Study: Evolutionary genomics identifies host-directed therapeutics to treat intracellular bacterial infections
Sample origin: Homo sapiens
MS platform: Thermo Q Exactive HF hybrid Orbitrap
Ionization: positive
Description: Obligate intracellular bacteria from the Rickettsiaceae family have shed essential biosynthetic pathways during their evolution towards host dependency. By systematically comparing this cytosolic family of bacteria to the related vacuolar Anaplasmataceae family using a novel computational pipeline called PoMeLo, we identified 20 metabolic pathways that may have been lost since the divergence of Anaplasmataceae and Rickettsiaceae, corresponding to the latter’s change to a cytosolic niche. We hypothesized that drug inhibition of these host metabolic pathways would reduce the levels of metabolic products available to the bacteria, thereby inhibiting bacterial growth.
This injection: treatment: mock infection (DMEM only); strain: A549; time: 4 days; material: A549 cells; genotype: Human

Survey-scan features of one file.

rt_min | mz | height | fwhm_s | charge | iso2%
9.54 | 262.103 | 6.6e5 | 4 | - | -
9.54 | 109.028 | 6.4e5 | 3 | - | -
9.54 | 285.197 | 4.6e5 | 3 | - | -
9.54 | 488.282 | 2.6e5 | 2 | - | -
9.55 | 84.081 | 2.3e6 | 1 | - | -
9.55 | 817.013 | 2.3e5 | 2 | - | -
9.56 | 353.123 | 5.7e5 | 8 | - | -
9.56 | 236.149 | 4.3e5 | 2 | - | -
9.56 | 169.095 | 3.6e5 | 5 | - | -
9.56 | 248.088 | 3.2e5 | 4 | - | -
9.56 | 802.183 | 3.2e5 | 3 | - | -
9.56 | 77.039 | 3.1e5 | 6 | - | -
9.56 | 247.104 | 2.5e5 | 2 | - | -
9.56 | 297.132 | 2.4e5 | 9 | - | -
9.56 | 421.157 | 1.1e6 | 2 | - | -
9.56 | 274.068 | 1.0e6 | 3 | - | -
9.56 | 250.093 | 5.2e5 | 2 | - | -
9.56 | 427.231 | 4.4e5 | 7 | - | -
9.56 | 549.097 | 3.3e5 | 2 | - | -
9.56 | 338.229 | 2.8e5 | 3 | - | -
9.56 | 298.097 | 2.7e5 | 8 | - | -
9.57 | 330.179 | 2.6e6 | 2 | 1 | -
9.57 | 138.136 | 2.3e6 | 2 | - | -
9.57 | 246.181 | 1.8e6 | 2 | - | -
9.57 | 271.152 | 1.6e6 | 2 | 2 | -
9.57 | 129.102 | 1.3e6 | 3 | - | -
9.57 | 458.118 | 1.2e6 | 3 | 1 | -
9.57 | 92.131 | 8.7e5 | 3 | - | -
9.57 | 113.000 | 8.0e5 | 2 | - | -
9.57 | 148.110 | 7.1e5 | 2 | - | -
9.57 | 317.193 | 6.4e5 | 3 | - | -
9.57 | 297.034 | 5.0e5 | 4 | - | -
9.57 | 375.223 | 4.9e5 | 3 | - | -
9.57 | 541.298 | 4.2e5 | 2 | - | -
9.57 | 281.150 | 3.7e5 | 2 | - | -
9.57 | 407.142 | 3.7e5 | 4 | - | -
9.57 | 808.797 | 3.2e5 | 3 | - | -
9.57 | 102.091 | 3.0e5 | 10 | - | -
9.57 | 154.157 | 2.7e5 | 3 | - | -
9.57 | 345.213 | 2.6e5 | 7 | - | -
9.57 | 88.787 | 2.4e5 | 2 | - | -
9.57 | 262.050 | 2.4e5 | 10 | - | -
9.57 | 184.255 | 2.4e5 | 6 | - | -
9.58 | 184.091 | 7.2e5 | 6 | - | -
9.58 | 428.176 | 5.2e5 | 2 | - | -
9.58 | 286.181 | 3.6e5 | 2 | - | -
9.58 | 184.044 | 2.8e5 | 5 | - | -
9.59 | 216.095 | 4.4e5 | 6 | - | -
9.59 | 491.301 | 3.4e5 | 3 | - | -
9.59 | 201.111 | 2.9e5 | 3 | - | -
9.59 | 184.094 | 5.0e5 | 9 | - | -
9.59 | 682.088 | 3.7e5 | 2 | - | -
9.59 | 184.040 | 2.4e5 | 5 | - | -
9.60 | 324.059 | 2.6e6 | 5 | - | -
9.60 | 243.026 | 2.3e6 | 7 | 1 | -
9.60 | 100.076 | 2.2e6 | 8 | - | -
9.60 | 93.074 | 2.1e6 | 2 | - | -
9.60 | 184.027 | 1.5e6 | 16 | - | -
9.60 | 336.140 | 6.3e5 | 2 | - | -
9.60 | 504.294 | 5.1e5 | 3 | 3 | -
9.60 | 222.655 | 5.1e5 | 3 | - | -
9.60 | 645.316 | 4.5e5 | 3 | 2 | -
9.60 | 112.050 | 4.4e5 | 3 | - | -
9.60 | 301.187 | 4.1e5 | 7 | - | -
9.60 | 491.803 | 3.5e5 | 2 | - | -
9.60 | 216.632 | 3.5e5 | 2 | - | -
9.60 | 235.092 | 3.3e5 | 3 | - | -
9.60 | 433.578 | 2.4e5 | 3 | - | -
9.61 | 516.655 | 5.9e5 | 2 | - | -
9.61 | 516.856 | 5.4e5 | 4 | - | -
9.61 | 741.716 | 3.5e5 | 3 | 3 | -
9.61 | 517.056 | 3.2e5 | 4 | - | -
9.61 | 184.049 | 3.2e5 | 9 | - | -
9.61 | 318.177 | 2.9e5 | 4 | - | -
9.61 | 286.158 | 2.9e5 | 2 | - | -
9.61 | 184.110 | 2.8e5 | 6 | - | -
9.61 | 534.319 | 1.7e6 | 3 | 2 | -
9.61 | 603.348 | 9.5e5 | 2 | 3 | -
9.61 | 140.141 | 7.5e5 | 3 | - | -
9.61 | 385.717 | 5.5e5 | 2 | 3 | -
9.61 | 285.689 | 5.3e5 | 3 | - | -
9.61 | 645.567 | 3.7e5 | 4 | 2 | -
9.61 | 547.131 | 2.9e5 | 3 | - | -
9.62 | 249.072 | 2.2e6 | 3 | - | -
9.62 | 664.339 | 1.7e6 | 3 | 2 | -
9.62 | 366.096 | 1.3e6 | 2 | - | -
9.62 | 318.202 | 8.6e5 | 3 | - | -
9.62 | 133.097 | 8.3e5 | 3 | - | -
9.62 | 317.218 | 6.4e5 | 3 | - | -
9.62 | 262.103 | 5.5e5 | 3 | - | -
9.62 | 123.114 | 4.2e5 | 3 | - | -
9.62 | 304.032 | 4.1e5 | 5 | - | -
9.62 | 325.062 | 3.4e5 | 5 | - | -
9.62 | 115.070 | 3.1e5 | 29 | - | -
9.62 | 696.418 | 3.0e5 | 2 | - | -
9.62 | 516.455 | 2.9e5 | 5 | - | -
9.62 | 251.634 | 2.9e5 | 3 | - | -
9.62 | 803.793 | 2.5e5 | 2 | - | -
9.62 | 467.756 | 2.4e5 | 2 | - | -
9.63 | 292.114 | 3.8e5 | 3 | - | -
9.63 | 443.228 | 2.7e5 | 3 | - | -
9.63 | 429.222 | 2.3e5 | 2 | - | -
9.63 | 98.984 | 2.2e6 | 3 | - | -
9.63 | 285.119 | 9.9e5 | 4 | - | -
9.63 | 552.338 | 9.1e5 | 3 | 2 | -
9.63 | 268.103 | 4.8e5 | 3 | - | -
9.63 | 401.214 | 2.6e5 | 5 | - | -
9.64 | 756.374 | 2.6e6 | 2 | 2 | -
9.64 | 437.133 | 2.5e6 | 3 | 1 | -
9.64 | 184.088 | 9.6e5 | 9 | - | -
9.64 | 504.267 | 8.0e5 | 3 | 2 | -
9.64 | 840.912 | 3.6e5 | 2 | 2 | -
9.64 | 520.082 | 3.2e5 | 2 | - | -
9.64 | 466.085 | 3.1e5 | 3 | - | -
9.64 | 467.254 | 3.1e5 | 3 | - | -
9.64 | 531.185 | 2.4e5 | 2 | - | -
9.65 | 642.355 | 6.4e5 | 3 | 2 | -
9.65 | 669.681 | 3.4e5 | 2 | - | -
9.65 | 221.077 | 3.2e5 | 5 | - | -
9.65 | 502.954 | 3.2e5 | 2 | 3 | -
9.65 | 271.182 | 3.2e5 | 3 | - | -
9.65 | 208.616 | 2.9e5 | 3 | - | -
9.65 | 283.019 | 1.5e6 | 6 | - | -
9.65 | 428.573 | 1.2e6 | 3 | 3 | -
9.65 | 184.121 | 1.0e6 | 4 | - | -
9.65 | 414.539 | 6.0e5 | 3 | 3 | -
9.65 | 257.124 | 6.0e5 | 3 | - | -
9.65 | 216.124 | 5.8e5 | 3 | - | -
9.65 | 715.792 | 2.4e5 | 3 | - | -
9.66 | 85.028 | 6.3e5 | 3 | - | -
9.66 | 145.049 | 6.1e5 | 8 | - | -
9.66 | 779.898 | 2.8e5 | 3 | - | -
9.67 | 225.016 | 1.6e6 | 4 | 1 | -
9.67 | 97.028 | 1.1e6 | 4 | - | -
9.67 | 781.096 | 8.4e5 | 3 | - | -
9.67 | 431.240 | 5.1e5 | 3 | 1 | -
9.67 | 204.134 | 4.8e5 | 2 | - | -
9.67 | 127.039 | 3.8e5 | 3 | - | -
9.67 | 387.198 | 3.3e5 | 3 | - | -
9.67 | 839.269 | 2.8e5 | 4 | - | -
9.68 | 118.086 | 2.3e6 | 12 | - | -
9.68 | 538.588 | 2.2e6 | 3 | 3 | -
9.68 | 140.011 | 9.2e5 | 3 | - | -
9.68 | 666.659 | 6.6e5 | 2 | - | -
9.68 | 666.516 | 6.1e5 | 3 | - | -
9.68 | 279.702 | 5.4e5 | 3 | - | -
9.68 | 423.090 | 4.9e5 | 3 | - | -
9.68 | 216.207 | 4.0e5 | 7 | - | -
9.68 | 196.961 | 3.9e5 | 3 | - | -
9.68 | 208.653 | 3.7e5 | 3 | - | -
9.68 | 777.266 | 3.6e5 | 3 | 3 | -
9.68 | 749.282 | 3.5e5 | 2 | - | -
9.68 | 414.160 | 2.9e5 | 2 | - | -
9.68 | 508.280 | 2.8e5 | 2 | - | -
9.68 | 715.843 | 2.8e5 | 3 | - | -
9.68 | 359.014 | 6.5e5 | 3 | - | -
9.68 | 464.192 | 5.7e5 | 3 | - | -
9.68 | 543.048 | 4.6e5 | 6 | - | -
9.68 | 777.433 | 3.9e5 | 3 | - | -
9.68 | 453.749 | 2.9e5 | 3 | - | -
9.69 | 484.754 | 9.9e5 | 3 | 2 | -
9.69 | 320.109 | 3.2e5 | 3 | - | -
9.69 | 219.134 | 2.5e5 | 2 | - | -
9.70 | 243.109 | 9.9e5 | 3 | 1 | -
9.70 | 214.100 | 4.5e5 | 6 | - | -
9.70 | 525.274 | 4.4e5 | 3 | 3 | -
9.70 | 77.039 | 4.1e5 | 8 | - | -
9.70 | 277.151 | 2.7e5 | 4 | - | -
9.70 | 845.765 | 3.7e5 | 4 | - | -
9.70 | 260.168 | 3.1e5 | 4 | - | -
9.70 | 590.824 | 2.9e5 | 3 | 2 | -
9.71 | 345.105 | 1.7e6 | 3 | - | -
9.71 | 321.221 | 1.3e6 | 3 | 2 | -
9.71 | 629.927 | 7.6e5 | 3 | - | -
9.71 | 846.599 | 3.0e5 | 3 | - | -
9.71 | 524.940 | 2.7e5 | 4 | - | -
9.72 | 106.086 | 1.4e6 | 46 | - | -
9.72 | 630.127 | 9.8e5 | 3 | - | -
9.72 | 629.726 | 4.7e5 | 3 | 1 | -
9.72 | 787.408 | 3.9e5 | 2 | - | -
9.72 | 525.107 | 3.6e5 | 2 | 2 | -
9.72 | 612.349 | 3.5e5 | 1 | - | -
9.72 | 665.047 | 3.2e5 | 5 | 3 | -
9.72 | 314.668 | 2.7e5 | 2 | - | -
9.72 | 859.630 | 2.4e5 | 2 | - | -
9.72 | 248.665 | 1.1e6 | 3 | - | -
9.72 | 184.057 | 9.1e5 | 5 | - | -
9.72 | 304.187 | 8.2e5 | 2 | - | -
9.72 | 630.328 | 6.7e5 | 3 | - | -
9.72 | 250.093 | 4.5e5 | 3 | - | -
9.72 | 298.097 | 4.0e5 | 3 | - | -
9.72 | 630.527 | 3.0e5 | 4 | - | -
9.72 | 374.129 | 3.0e5 | 2 | - | -
9.72 | 582.210 | 2.7e5 | 3 | - | -
9.72 | 628.807 | 2.5e5 | 3 | - | -
9.72 | 257.233 | 2.4e5 | 8 | - | -
9.73 | 86.096 | 1.1e6 | 12 | - | -
9.73 | 248.088 | 6.3e5 | 3 | - | -
9.73 | 288.678 | 5.6e5 | 3 | 2 | -
9.73 | 454.155 | 5.6e5 | 3 | - | -
9.73 | 446.235 | 5.3e5 | 3 | - | -
9.73 | 401.236 | 4.9e5 | 4 | 3 | -
9.73 | 651.245 | 4.9e5 | 2 | - | -
9.73 | 359.192 | 4.8e5 | 4 | - | -
9.73 | 787.158 | 3.8e5 | 4 | 2 | -
9.73 | 292.102 | 3.5e5 | 2 | - | -
9.73 | 572.322 | 3.2e5 | 3 | 3 | -
9.73 | 496.324 | 2.9e5 | 3 | - | -
9.73 | 786.907 | 2.4e5 | 3 | 1 | -
9.74 | 406.248 | 1.6e6 | 3 | 2 | -
9.74 | 213.098 | 8.5e5 | 3 | - | -
9.74 | 321.706 | 6.4e5 | 2 | - | -
9.74 | 184.986 | 4.4e5 | 8 | - | -
9.74 | 370.730 | 4.1e5 | 3 | - | -
9.74 | 274.092 | 3.4e5 | 3 | - | -
9.75 | 93.074 | 2.7e6 | 8 | 1 | -
9.75 | 284.135 | 1.8e6 | 3 | 1 | -
9.75 | 184.118 | 1.0e6 | 6 | - | -
9.75 | 875.442 | 5.2e5 | 3 | 2 | -
9.75 | 875.693 | 5.1e5 | 4 | 2 | -
9.75 | 747.057 | 5.1e5 | 3 | 3 | -
9.75 | 126.136 | 2.7e5 | 4 | - | -
9.75 | 820.405 | 2.7e5 | 5 | - | -
9.75 | 531.299 | 5.2e5 | 3 | 2 | -
9.76 | 332.562 | 1.3e6 | 3 | 2 | -
9.76 | 184.094 | 4.2e5 | 3 | - | -
9.77 | 432.220 | 1.1e6 | 3 | - | -
9.77 | 73.789 | 1.0e6 | 3 | - | -
9.77 | 271.103 | 7.9e5 | 3 | - | -
9.77 | 393.161 | 6.3e5 | 3 | - | -
9.77 | 73.791 | 4.9e5 | 3 | - | -
9.77 | 166.026 | 4.7e5 | 3 | - | -
9.77 | 349.732 | 4.5e5 | 3 | 2 | -
9.77 | 676.342 | 2.9e5 | 2 | - | -
9.77 | 166.030 | 2.8e5 | 4 | - | -
9.77 | 375.198 | 2.7e5 | 5 | - | -
9.77 | 624.521 | 2.4e5 | 6 | - | -
9.77 | 136.062 | 2.5e6 | 6 | 1 | -
9.77 | 100.076 | 2.1e6 | 8 | - | -
9.77 | 93.074 | 2.1e6 | 4 | - | -
9.77 | 184.120 | 1.1e6 | 2 | - | -
9.77 | 184.028 | 8.8e5 | 4 | - | -
9.77 | 516.259 | 5.2e5 | 2 | - | -
9.77 | 686.098 | 5.0e5 | 3 | 1 | -
9.77 | 762.093 | 4.6e5 | 3 | 1 | -
9.77 | 147.113 | 4.4e5 | 6 | - | -
9.77 | 442.763 | 4.1e5 | 3 | 2 | -
9.77 | 675.941 | 3.9e5 | 2 | - | -
9.77 | 676.142 | 3.2e5 | 3 | - | -
9.77 | 347.192 | 2.5e5 | 3 | - | -
9.77 | 647.372 | 2.5e5 | 3 | - | -
9.78 | 303.177 | 6.9e5 | 3 | - | -
9.78 | 184.098 | 3.6e5 | 2 | - | -
9.79 | 285.119 | 1.2e6 | 4 | 1 | -
9.79 | 305.181 | 1.1e6 | 3 | - | -
9.79 | 680.340 | 6.1e5 | 3 | 2 | -
9.79 | 514.606 | 4.9e5 | 2 | 3 | -
9.79 | 251.166 | 4.4e5 | 3 | - | -
9.79 | 415.206 | 3.1e5 | 2 | - | -
9.79 | 635.343 | 2.6e5 | 3 | - | -
9.79 | 673.339 | 1.7e6 | 3 | - | -
9.79 | 673.138 | 1.4e6 | 4 | - | -
9.79 | 243.109 | 1.0e6 | 3 | - | -
9.79 | 673.739 | 5.2e5 | 3 | - | -
9.79 | 215.088 | 3.7e5 | 5 | - | -
9.80 | 673.539 | 1.2e6 | 3 | - | -
9.80 | 270.119 | 6.7e5 | 6 | - | -
9.80 | 841.170 | 2.6e5 | 3 | - | -
9.81 | 277.139 | 9.6e5 | 3 | - | -
9.81 | 214.100 | 6.1e5 | 6 | - | -
9.81 | 77.039 | 3.4e5 | 15 | - | -
9.82 | 401.061 | 1.6e6 | 3 | 1 | -
9.82 | 90.055 | 9.1e5 | 50 | - | -
9.82 | 672.938 | 7.5e5 | 3 | 1 | -
9.82 | 418.261 | 5.5e5 | 3 | 2 | -
9.82 | 522.939 | 4.2e5 | 3 | 3 | -
9.82 | 395.109 | 3.2e5 | 6 | - | -
9.82 | 100.076 | 1.9e6 | 2 | - | -
9.82 | 278.694 | 1.8e6 | 3 | 2 | -
9.82 | 283.019 | 7.6e5 | 6 | - | -
9.82 | 692.893 | 5.5e5 | 2 | 2 | -
9.82 | 194.032 | 4.4e5 | 15 | - | -
9.82 | 462.264 | 3.9e5 | 2 | - | -
9.82 | 521.066 | 2.8e5 | 4 | - | -
9.82 | 415.260 | 2.7e5 | 3 | - | -
9.82 | 756.069 | 2.3e5 | 3 | 3 | -
9.83 | 262.151 | 2.2e6 | 4 | 1 | -
9.83 | 715.859 | 1.5e6 | 3 | 2 | -
9.83 | 225.016 | 1.2e6 | 5 | - | -
9.83 | 275.171 | 1.1e6 | 3 | - | -
9.83 | 444.103 | 1.0e6 | 6 | 1 | -
9.83 | 307.703 | 5.5e5 | 3 | 2 | -
9.84 | 289.162 | 1.5e6 | 3 | 1 | -
9.84 | 243.026 | 1.1e6 | 6 | - | -
9.84 | 127.039 | 8.6e5 | 4 | - | -
9.84 | 215.648 | 4.1e5 | 3 | - | -
9.84 | 357.056 | 2.5e5 | 3 | - | -
9.84 | 118.086 | 2.2e6 | 5 | - | -
9.84 | 61.040 | 1.3e6 | 12 | - | -
9.84 | 74.060 | 6.8e5 | 52 | - | -
9.84 | 411.246 | 3.2e5 | 4 | - | -
9.84 | 488.282 | 3.1e5 | 3 | - | -
9.84 | 207.005 | 3.0e5 | 5 | - | -
9.84 | 379.128 | 2.4e5 | 3 | - | -
9.84 | 474.920 | 2.4e5 | 4 | - | -
9.85 | 206.127 | 6.9e5 | 3 | 2 | -
9.86 | 399.240 | 1.2e6 | 3 | 2 | -
9.86 | 489.114 | 1.0e6 | 3 | 1 | -
9.87 | 100.076 | 1.9e6 | 3 | - | -
9.87 | 373.544 | 7.9e5 | 3 | 3 | -
9.87 | 283.164 | 7.6e5 | 3 | 2 | -
9.87 | 463.269 | 6.2e5 | 3 | 2 | -
9.87 | 309.182 | 5.9e5 | 3 | 3 | -
9.87 | 361.183 | 5.2e5 | 2 | - | -
9.87 | 582.060 | 3.5e5 | 3 | - | -
9.87 | 450.256 | 2.8e5 | 3 | - | -
9.87 | 333.177 | 2.7e5 | 5 | - | -
9.87 | 279.677 | 2.6e5 | 2 | - | -
9.87 | 427.751 | 2.4e5 | 3 | - | -
9.87 | 345.078 | 2.4e5 | 4 | - | -
9.87 | 433.204 | 2.4e5 | 3 | - | -
9.87 | 261.155 | 1.2e6 | 3 | - | -
9.87 | 562.094 | 4.2e5 | 2 | - | -
9.87 | 532.187 | 3.9e5 | 2 | - | -
9.87 | 356.075 | 3.5e5 | 2 | - | -
9.87 | 708.255 | 3.0e5 | 3 | - | -
9.87 | 405.197 | 2.5e5 | 3 | - | -
9.88 | 290.146 | 1.7e6 | 4 | 1 | -
9.88 | 704.767 | 3.0e5 | 3 | - | -
9.88 | 249.176 | 2.4e5 | 3 | - | -
9.89 | 271.103 | 1.3e6 | 3 | 1 | -
9.89 | 112.050 | 3.0e5 | 4 | - | -
9.89 | 324.059 | 9.3e5 | 6 | - | -
9.89 | 96.044 | 6.4e5 | 1 | - | -
9.89 | 458.722 | 3.8e5 | 3 | 2 | -
9.89 | 184.092 | 2.6e5 | 8 | - | -
9.89 | 262.050 | 2.6e5 | 16 | - | -
9.90 | 420.253 | 2.0e6 | 3 | 2 | -
9.90 | 615.154 | 1.6e6 | 2 | 1 | -
9.90 | 262.140 | 1.4e6 | 7 | 1 | -
9.90 | 795.662 | 1.1e6 | 2 | 2 | -
9.90 | 392.551 | 9.8e5 | 2 | 3 | -
9.90 | 630.071 | 7.3e5 | 5 | - | -
9.90 | 706.065 | 6.9e5 | 4 | - | -
9.90 | 241.031 | 6.1e5 | 4 | - | -
9.90 | 795.411 | 5.0e5 | 3 | 2 | -
9.90 | 405.009 | 3.6e5 | 3 | - | -
9.90 | 264.679 | 3.4e5 | 2 | 2 | -
9.90 | 335.716 | 3.3e5 | 3 | - | -
9.90 | 192.124 | 2.5e5 | 4 | - | -
9.90 | 152.023 | 2.3e5 | 3 | - | -
9.91 | 144.065 | 1.9e6 | 3 | - | -
9.91 | 436.738 | 1.1e6 | 3 | 2 | -
9.91 | 168.065 | 8.6e5 | 3 | - | -
9.91 | 67.564 | 8.3e5 | 3 | - | -
9.91 | 126.055 | 6.2e5 | 3 | - | -
9.91 | 311.674 | 6.1e5 | 3 | 2 | -
9.91 | 422.036 | 4.9e5 | 3 | - | -
9.91 | 184.117 | 4.5e5 | 2 | - | -
9.91 | 67.565 | 4.0e5 | 3 | - | -
9.91 | 69.456 | 3.5e5 | 3 | - | -
9.91 | 152.019 | 3.5e5 | 3 | - | -
9.91 | 97.028 | 3.0e5 | 3 | - | -
9.91 | 93.074 | 2.1e6 | 7 | - | -
9.93 | 98.060 | 3.7e5 | 3 | - | -
9.93 | 291.130 | 3.1e5 | 3 | - | -
9.93 | 187.642 | 2.8e5 | 3 | - | -
9.94 | 717.704 | 6.6e5 | 3 | 3 | -
9.94 | 300.695 | 4.7e5 | 3 | - | -
9.94 | 470.926 | 4.5e5 | 3 | 3 | -
9.94 | 271.686 | 4.0e5 | 2 | - | -
9.94 | 277.687 | 3.1e5 | 4 | - | -
9.94 | 228.196 | 3.1e5 | 9 | - | -
9.94 | 100.076 | 1.9e6 | 2 | - | -
9.94 | 339.193 | 4.0e5 | 3 | - | -
9.94 | 236.168 | 3.1e5 | 2 | - | -
9.94 | 319.161 | 2.6e5 | 5 | - | -
9.95 | 508.286 | 6.7e5 | 3 | 2 | -
9.96 | 510.524 | 2.6e5 | 6 | - | -
9.96 | 476.278 | 2.5e6 | 3 | 2 | -
9.96 | 340.081 | 1.9e6 | 2 | 1 | -
9.96 | 367.139 | 9.8e5 | 3 | 1 | -
9.96 | 252.163 | 8.2e5 | 3 | 2 | -
9.96 | 206.055 | 7.4e5 | 3 | - | -
9.96 | 504.717 | 5.9e5 | 6 | - | -
9.96 | 380.112 | 4.1e5 | 6 | - | -
9.96 | 283.019 | 3.3e5 | 3 | - | -
9.96 | 430.240 | 3.1e5 | 3 | - | -
9.97 | 529.289 | 1.6e6 | 3 | 3 | -
9.97 | 184.065 | 1.1e6 | 4 | - | -
9.97 | 793.430 | 9.1e5 | 3 | 2 | -
9.97 | 220.081 | 7.8e5 | 3 | - | -
9.97 | 505.118 | 6.9e5 | 6 | - | -
9.97 | 505.318 | 5.4e5 | 3 | - | -
9.97 | 309.165 | 5.1e5 | 5 | - | -
9.97 | 216.152 | 4.8e5 | 3 | - | -
9.97 | 431.297 | 3.9e5 | 3 | - | -
9.97 | 603.353 | 3.0e5 | 2 | 2 | -
9.98 | 321.177 | 1.0e6 | 3 | 1 | -
9.98 | 287.163 | 2.9e5 | 3 | - | -
